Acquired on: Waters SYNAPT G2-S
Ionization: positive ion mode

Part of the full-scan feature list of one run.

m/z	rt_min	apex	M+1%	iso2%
337.273	13.98	1.1e3	-	-
736.551	13.98	1.1e3	-	-
769.598	13.98	1.0e3	-	-
941.715	13.98	9.7e2	-	-
650.642	13.98	9.7e2	-	-
913.633	13.98	9.0e2	-	-
676.489	13.98	9.0e2	-	-
963.690	13.98	8.8e2	-	-
927.723	13.98	8.1e2	-	-
605.477	14.01	5.3e3	42	-
577.518	14.01	3.7e3	-	-
633.505	14.01	2.6e3	-	-
370.355	14.01	2.4e3	-	-
911.657	14.01	1.5e3	-	-
806.614	14.01	1.5e3	-	-
733.499	14.01	1.4e3	-	-
864.693	14.01	1.4e3	-	-
979.683	14.01	1.2e3	-	-
909.641	14.01	1.0e3	-	-
783.579	14.01	9.8e2	-	-
781.597	14.01	9.0e2	-	-
591.497	14.04	6.2e3	-	-
521.347	14.04	4.9e3	33	-
794.613	14.04	4.5e3	-	-
467.373	14.04	4.2e3	40	-
759.575	14.04	3.3e3	-	-
617.512	14.04	3.0e3	47	-
313.274	14.04	2.9e3	-	-
293.211	14.04	2.4e3	-	-
761.590	14.04	1.8e3	47	-
605.549	14.04	1.6e3	-	-
773.555	14.04	1.5e3	-	-
831.591	14.04	1.3e3	-	-
573.487	14.04	1.3e3	-	-
898.684	14.04	1.2e3	-	-
747.538	14.04	1.1e3	-	-
782.609	14.04	1.0e3	-	-
783.612	14.04	9.7e2	-	-
654.566	14.04	9.5e2	-	-
909.582	14.04	9.4e2	-	-
